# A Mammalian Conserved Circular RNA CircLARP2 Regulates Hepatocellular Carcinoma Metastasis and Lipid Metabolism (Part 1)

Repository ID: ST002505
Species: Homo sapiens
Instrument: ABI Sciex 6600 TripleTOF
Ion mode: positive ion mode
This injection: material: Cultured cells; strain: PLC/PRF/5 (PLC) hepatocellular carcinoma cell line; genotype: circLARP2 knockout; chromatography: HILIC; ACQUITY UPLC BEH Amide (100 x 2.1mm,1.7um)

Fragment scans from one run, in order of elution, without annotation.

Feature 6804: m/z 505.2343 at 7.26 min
strong (>30%): 220.0853 488.1739 488.1956 488.2112
medium (5-30%): 44.0440 199.1030 245.1189 261.1017 269.1233 286.1411 373.1718 390.2224 391.1779 391.1890 391.2140 470.1615 487.2088

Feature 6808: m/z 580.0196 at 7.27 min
strong (>30%): 250.0829 250.0962 312.9305 330.9335 465.9995
medium (5-30%): 134.9831 214.9518 232.9620 312.9181 314.9473 330.9182 330.9258 336.1355 368.0103 426.9660 450.0161 460.0939 483.9605

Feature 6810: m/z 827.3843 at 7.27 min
strong (>30%): 136.0644 232.0877 428.0352 428.0556 524.0171 524.0654 542.0516 542.0712 542.1006
medium (5-30%): 348.0570 428.0672 444.0709 475.1994 601.3271 664.0940 664.1266 664.1519 810.3539

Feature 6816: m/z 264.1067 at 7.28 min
strong (>30%): 86.0597 88.0421 97.0258 102.0572 143.0527 186.9628
medium (5-30%): 60.0406 69.0335 82.0622 85.0252 87.0205 98.0695 99.0363 103.0334 110.0571 112.0726 120.0557 122.0533

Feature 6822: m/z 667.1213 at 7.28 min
strong (>30%): 136.0660 232.0834 233.0864 428.0352 429.0388 430.0320 431.0466 525.0920 526.0521 527.0355 527.0646 545.0427 545.0756
medium (5-30%): 137.0628 349.0775 524.0718 543.0466 544.0458

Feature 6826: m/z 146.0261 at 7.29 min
strong (>30%): 45.0333 58.9923

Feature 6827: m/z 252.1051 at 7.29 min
strong (>30%): 43.0186 56.0500 61.0092 67.0560 74.0581 83.0568 84.0445 85.0252 90.0549 94.0604 97.0258 98.0528 101.0588 102.0529 103.0234 110.0689 168.0599 170.0752

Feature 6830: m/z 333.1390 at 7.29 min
strong (>30%): 123.0535 136.0594
medium (5-30%): 80.0468 97.0244 106.0274 124.0563 137.0644
weak (<5%): 78.0342 98.0277 119.0340

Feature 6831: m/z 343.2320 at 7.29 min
strong (>30%): 72.0798
medium (5-30%): 123.0535 136.0627 200.9353
weak (<5%): 97.0258 124.0500 124.0610 166.0982 200.9273 343.2316

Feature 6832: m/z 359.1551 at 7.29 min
strong (>30%): 70.0682
medium (5-30%): 59.9916 86.0597 88.0737 110.0630 116.0616 127.0827 130.0431 133.0504 148.0537 155.0770 157.1048 169.0889 175.1113 178.0617 181.0669 181.0896 244.1276

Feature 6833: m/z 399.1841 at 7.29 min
strong (>30%): 97.0272 102.0515 136.0627 250.0961
medium (5-30%): 56.0457 61.0092 70.0624 74.0569 116.0707 145.0326 173.0940 199.1010 213.0871 227.1010 284.1099 298.0768 302.1348 312.1082

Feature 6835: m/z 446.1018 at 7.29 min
strong (>30%): 126.0504 126.0677 138.0533 168.0617 186.0760 204.0808 204.0969
medium (5-30%): 70.0600 84.0419 98.9789 123.0519 136.0562 137.0562 155.0753 157.0942 211.1225 217.0873 234.0678

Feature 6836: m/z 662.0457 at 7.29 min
strong (>30%): 70.0647 136.0676 426.0198 428.0264 450.0099 522.0084 540.0510 652.8829 653.4037

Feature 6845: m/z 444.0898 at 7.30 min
strong (>30%): 136.0594
medium (5-30%): 97.0327 152.0558 152.0696 214.0667 232.0876 246.1054 264.1052 348.0621
weak (<5%): 144.0629 186.0780 198.0732 228.0804 236.1103 330.0521

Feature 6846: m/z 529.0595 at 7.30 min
strong (>30%): 97.0258 123.0582
medium (5-30%): 127.0811 129.1041 147.1029 193.0544 219.0690 415.0151

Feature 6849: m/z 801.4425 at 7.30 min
strong (>30%): 801.4457
weak (<5%): 70.0682 654.3774 783.3490 798.9177 798.9534

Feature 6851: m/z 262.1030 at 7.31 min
strong (>30%): 76.0411 84.0444 97.0271
medium (5-30%): 83.0631 86.0948 87.0598 88.0433 96.0482 116.0403 124.0374 130.0493 133.0633 134.0474 142.0542 181.0668 182.0476 184.9715 199.0730

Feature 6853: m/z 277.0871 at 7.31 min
strong (>30%): 56.0478 84.0406 85.0458 100.0681 102.0585 130.0429 130.0542 131.0561 146.0819 213.1362 231.1422

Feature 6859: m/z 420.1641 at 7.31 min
strong (>30%): 104.1072 258.1082
medium (5-30%): 84.0419 116.0660 122.0624 129.1024 130.0445 162.0697 162.0804 216.1089 291.1255 348.1509 402.1592 420.1663

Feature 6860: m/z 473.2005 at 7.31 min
strong (>30%): 70.0600 70.0682 86.0909 110.0643 110.0776 126.0582 129.1072 178.0559 178.0784 184.0705 226.1256 252.1000 253.0938 293.1502 298.1153 301.1876 358.1193 360.1218

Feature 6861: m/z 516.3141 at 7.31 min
strong (>30%): 516.3183
medium (5-30%): 84.0741 84.0883 97.0243 234.0912 351.2281 351.2412 369.2375 369.2564 498.2188

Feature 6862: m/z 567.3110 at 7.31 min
strong (>30%): 203.0461 213.0172 213.1280 258.0585 262.0627 310.1844 310.2067 363.0745 438.0853 567.3076
medium (5-30%): 84.0818 130.0558 135.0368 211.0284 245.0350 260.0398 267.0269 335.0564

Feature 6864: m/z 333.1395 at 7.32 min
strong (>30%): 123.0580 136.0626
medium (5-30%): 80.0531 97.0257 106.0287 124.0609 137.0676
weak (<5%): 78.0354 96.0441 98.0388 107.0309 119.0369

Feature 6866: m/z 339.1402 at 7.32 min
strong (>30%): 136.0626 138.0515
medium (5-30%): 84.0432 96.0441 98.0569 98.9830 109.0275 126.0518 126.0629 144.0644 162.0876 168.0616 186.0759
weak (<5%): 55.0518 67.0513 69.0673 81.0291 84.0883

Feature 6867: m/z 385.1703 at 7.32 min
strong (>30%): 70.0670 116.0721 134.0263 136.0626 155.0734 198.1264 231.0930 270.1174 288.1171
medium (5-30%): 123.0487 123.0612 127.0874 129.1024 155.0821 155.0891 196.0511 196.0668 288.1075

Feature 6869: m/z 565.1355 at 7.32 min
strong (>30%): 177.0336 211.0182 231.0332 231.0482 258.0292 258.0495 260.0760 286.0290 361.0638 436.0934 490.1157 565.1375
medium (5-30%): 130.0461 235.0101 333.0608 361.0905 450.0244 451.0147

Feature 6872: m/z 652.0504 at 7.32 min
strong (>30%): 448.9728
medium (5-30%): 222.9083 222.9272 307.0591 369.0161 500.0710 501.0394 652.0460
weak (<5%): 104.0599 112.0487 148.0587 204.0927 306.0454 307.0370 327.9948 336.9342 346.0278 351.0016

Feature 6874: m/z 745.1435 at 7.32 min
strong (>30%): 232.0938 428.0347 524.0486 524.1033 542.0607 542.0934 664.1040
medium (5-30%): 136.0609 232.0724 348.0670 444.0881 524.0840 542.0247 542.2800 664.1439

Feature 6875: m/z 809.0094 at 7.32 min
strong (>30%): 97.0271 404.9964
medium (5-30%): 274.9682 292.9914 307.0370 484.9651 501.0331 711.0105
weak (<5%): 176.9924 227.0542 227.0690 274.9496 325.0341 325.0442 370.9974 372.9325 483.4747 500.9985

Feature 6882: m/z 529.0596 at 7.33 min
strong (>30%): 97.0299 123.0549
medium (5-30%): 126.0534 138.0565 144.0695 193.0523 204.0887 219.0834 415.0176
weak (<5%): 129.0960 168.0543 168.0688 238.0856 370.9649 415.0348

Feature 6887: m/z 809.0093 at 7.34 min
strong (>30%): 97.0285 405.0077 484.9682
medium (5-30%): 176.9962 274.9705 292.9770 307.0419 501.0299 711.0367 809.0134
weak (<5%): 227.0584 325.0468 372.9325 387.0113 426.9974 427.0148 501.0677 711.0592

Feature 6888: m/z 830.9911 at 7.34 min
strong (>30%): 426.9887
medium (5-30%): 830.9998
weak (<5%): 506.9355

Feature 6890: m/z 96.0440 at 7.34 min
strong (>30%): 41.0408 42.0325 42.0389 51.0245 66.0311 68.0469 78.0342 80.0480

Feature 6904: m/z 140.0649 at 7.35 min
strong (>30%): 43.0167 53.0354 54.9851 70.0682 98.9677

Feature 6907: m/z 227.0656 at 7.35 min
strong (>30%): 55.0206 70.0306 83.0632 95.0579 97.0216 97.0341 110.0659 113.0312 167.0503

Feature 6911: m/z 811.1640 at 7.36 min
strong (>30%): 204.0848
medium (5-30%): 97.0258 126.0582 138.0533 168.0562 168.0726 186.0836 404.9910 405.0079 406.0040 406.9899 407.1516 486.9914 608.0684
weak (<5%): 144.0578 144.0763 274.9637 303.1223

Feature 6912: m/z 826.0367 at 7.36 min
strong (>30%): 405.0079 484.9623 808.9699 809.0099
medium (5-30%): 97.0258 274.9684 292.9892 307.0470 501.0240 696.9772 711.0147 711.0597
weak (<5%): 97.0368 204.0868 209.0510 227.0607 307.0125 325.0292

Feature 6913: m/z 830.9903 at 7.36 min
strong (>30%): 426.9919
medium (5-30%): 830.9882
weak (<5%): 249.0527 506.9484

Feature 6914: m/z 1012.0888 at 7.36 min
strong (>30%): 204.0868 608.1031 809.0019
medium (5-30%): 186.0779 405.0051 405.0277 484.9654 484.9840 1012.0916
weak (<5%): 97.0299 138.0483 168.0690 292.9916 426.9745 696.9957 711.0035 711.0597 806.5417

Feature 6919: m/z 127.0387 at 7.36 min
strong (>30%): 53.0375 55.0133 62.9596 71.0160 80.9748 81.0317 81.0393 84.0806 98.9831 109.0305

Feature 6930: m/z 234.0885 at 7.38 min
strong (>30%): 123.0533
medium (5-30%): 56.0478 80.0518 83.0400 84.0470 84.0818 106.0287
weak (<5%): 78.0329 86.0075 86.9876 87.0348 112.0427 155.0611 217.0994

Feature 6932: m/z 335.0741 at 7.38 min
strong (>30%): 98.9816
medium (5-30%): 81.0317 109.0260 145.0477 163.0587 173.0217
weak (<5%): 75.0432 80.9722 85.0276 99.0445 127.0382 261.0445

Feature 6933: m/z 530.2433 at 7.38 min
strong (>30%): 97.0285 98.0318 123.0533 124.0593 136.0560 178.0746 530.2398
medium (5-30%): 70.0635 98.0388 120.0740 126.0613 147.1129 179.0679 180.0905 185.0919 213.0828 248.0954 287.1351

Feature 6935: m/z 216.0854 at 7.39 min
strong (>30%): 84.0560 123.0471

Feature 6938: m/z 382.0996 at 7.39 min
strong (>30%): 97.0215 142.1061 167.0756 170.0824 170.0934 170.1080 171.0789
medium (5-30%): 70.0635 76.0361 98.0555 98.0652 99.0501 106.0460 110.0702 153.0744 162.0213 195.0783 221.0846

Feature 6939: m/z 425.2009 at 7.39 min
strong (>30%): 70.0623 213.1218
medium (5-30%): 97.0312 116.0721 126.0597 127.0509 162.0142 185.0861 185.0976 196.0628 204.0746 213.0849 225.0955 328.1474

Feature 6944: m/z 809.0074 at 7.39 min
strong (>30%): 97.0285 404.9991 484.9836
medium (5-30%): 138.0548 144.0627 186.0701 204.0806 227.0647 274.9658 274.9868 292.9793 307.0196 307.0393 325.0416 484.9588 485.0052 501.0141 501.0487

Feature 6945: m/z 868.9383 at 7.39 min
strong (>30%): 464.9498 868.9254
medium (5-30%): 262.0877 262.1059 464.9861 544.9107 608.0748

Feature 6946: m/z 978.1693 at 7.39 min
strong (>30%): 649.0997 649.1247
medium (5-30%): 630.0413 631.0540 631.0964 775.0323 843.1354 960.1265

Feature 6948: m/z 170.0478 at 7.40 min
strong (>30%): 56.0510 83.0619 96.0675 124.0875
medium (5-30%): 68.0527 72.0845 81.0507 82.0532 95.0606 97.0797 109.0745
weak (<5%): 41.0400 42.0389 67.0456 68.0596 82.0710 107.0615 125.0756

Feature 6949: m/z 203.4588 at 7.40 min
strong (>30%): 70.0635
medium (5-30%): 71.0633 88.0881 98.0653 100.0259 116.0646
weak (<5%): 44.0505 46.0680 57.0443 68.0504 72.0750 72.0833 81.0304 83.0593 84.0831 96.0414 157.0800 158.1332

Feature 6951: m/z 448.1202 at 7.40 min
strong (>30%): 138.0549 144.0679 168.0580 168.0780 186.0721 204.0727
medium (5-30%): 70.0635 81.0342 84.0754 96.0469 97.0244 98.0527 126.0472 126.0566 130.0895 138.0433 138.0631 430.1744

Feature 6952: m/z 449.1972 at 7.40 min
strong (>30%): 191.1203 205.0837 431.1980 449.1963
medium (5-30%): 59.0581 70.0588 70.0682 97.0299 102.0571 114.0463 120.9611 130.0414 130.0478 131.0802 138.0483 142.9417 173.0976 187.0644

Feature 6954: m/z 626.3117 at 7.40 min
strong (>30%): 186.0740 204.0887 205.0897
medium (5-30%): 97.0244 98.0319 126.0503 138.0532 139.0589 144.0662 168.0616 169.0687 187.0741 187.0894 264.0297 311.1753 406.0067 406.0266 626.3120

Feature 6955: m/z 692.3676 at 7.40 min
strong (>30%): 692.3696
medium (5-30%): 204.0847 489.1209 690.2304

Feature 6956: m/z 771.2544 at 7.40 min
strong (>30%): 754.1906 754.2524

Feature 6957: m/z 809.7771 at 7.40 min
strong (>30%): 809.7853
medium (5-30%): 97.0271 303.1272 303.1639 359.1786 383.0849 405.0050 406.0039 428.0407 484.9653 771.0438 779.6520

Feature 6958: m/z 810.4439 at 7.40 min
strong (>30%): 303.1345 303.1541 810.4412
medium (5-30%): 97.0244 428.0203 543.2656

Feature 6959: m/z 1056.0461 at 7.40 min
strong (>30%): 652.0642 852.9694 853.0433 1056.0566
medium (5-30%): 367.1991 652.0212 652.0858 810.4453 934.1752 1049.8644

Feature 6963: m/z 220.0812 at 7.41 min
strong (>30%): 44.0477 55.0164 57.0337 60.0438 69.0311 72.0428 81.0418 82.0634 83.0452 84.0406 86.1001 97.0230 97.0396 98.9761 124.9955 125.0049 142.0577 143.0593

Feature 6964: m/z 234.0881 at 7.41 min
strong (>30%): 123.0519
medium (5-30%): 56.0478 78.0317 80.0518 83.0324 84.0432 84.0806 106.0316 111.0381 173.0735
weak (<5%): 55.0185 55.0497 57.0347 69.0393 86.9903 96.0386 97.0299 98.0569

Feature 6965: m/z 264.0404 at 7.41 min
strong (>30%): 56.0447 70.0623 74.0581 86.0962 97.0271 98.0597 99.0362 102.0500 110.0541 110.0629 112.0770 116.0706 120.0618 134.0524 184.0534 184.0763 184.0916 186.9607

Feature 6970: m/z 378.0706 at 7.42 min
strong (>30%): 184.0706 264.0434
medium (5-30%): 86.0962 86.1053 124.9955 140.0682 155.1137 166.0692 175.1112 175.1279 185.1092 188.0845 223.1120 280.1045 360.0659

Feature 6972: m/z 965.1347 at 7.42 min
strong (>30%): 636.0770 965.1323
medium (5-30%): 830.0728 830.1254
weak (<5%): 136.0659 330.0647 618.0818 659.1307 716.0331 716.0594 827.4837 830.0161 947.0873 947.1435 947.1694

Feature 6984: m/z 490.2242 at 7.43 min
strong (>30%): 490.2245
medium (5-30%): 264.0364 265.0466 273.1188 357.1864 375.1936
weak (<5%): 70.0658 112.0859 184.0743 185.0747 241.1177 322.1447 357.1492 360.0657 361.0530 428.1742 446.1960 455.1753

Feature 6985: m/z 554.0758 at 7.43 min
strong (>30%): 97.0285 405.0246
medium (5-30%): 113.0326 176.9886 209.0488 213.1259 227.0605 227.0881 274.9751 292.9818 307.0295 307.0492 425.0801 428.1596 431.1656 490.2245

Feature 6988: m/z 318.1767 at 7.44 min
strong (>30%): 70.0635 83.0592 84.0483 84.0818 86.0596 86.0974 95.0564 95.0660 129.0992 130.0926 144.0678 146.9749 172.1042 189.0975 189.1323 190.0881 206.0567 259.1341

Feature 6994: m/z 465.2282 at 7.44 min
strong (>30%): 465.2256
medium (5-30%): 126.0534 130.0589 244.1361 245.1229 262.1559
weak (<5%): 110.0643 110.0732 126.0439 186.0720 204.0746 204.1027 447.1909

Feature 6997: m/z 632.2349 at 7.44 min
strong (>30%): 230.1050 349.0324 426.9770 427.9590 428.9771 486.1789 591.1833 591.2175 591.2482 614.2620 615.2097

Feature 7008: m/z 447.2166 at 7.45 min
strong (>30%): 112.0473 112.0592 152.0748 195.1255 241.1288 256.9717 279.1528 297.1530 309.1336 315.1516 315.1691 327.1099 327.1378 363.1283 393.1283 411.1508 430.1978 430.2181

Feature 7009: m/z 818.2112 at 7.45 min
strong (>30%): 530.1431 659.1525 659.1921 818.2047
medium (5-30%): 160.0475 231.0504 355.0678 355.0864 455.0917 484.0962 484.1116 530.0849 530.1755 584.1527 584.1731 689.1640 689.2009 743.1519

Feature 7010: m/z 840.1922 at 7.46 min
strong (>30%): 840.1926
medium (5-30%): 711.1458 711.1832 818.3694
weak (<5%): 532.0927 762.1847 762.2274 796.1751 796.2267 805.0497 818.3895 822.1445 837.5349

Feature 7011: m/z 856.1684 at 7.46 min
strong (>30%): 856.1572
medium (5-30%): 707.1006 727.1157 727.1498 778.2010 812.1744 812.1984 840.1437 840.4085

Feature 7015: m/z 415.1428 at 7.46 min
strong (>30%): 70.0682 114.0523 119.0829 123.0534 129.0944 143.0290 195.0371 229.0851 243.0987 248.0689 269.0745
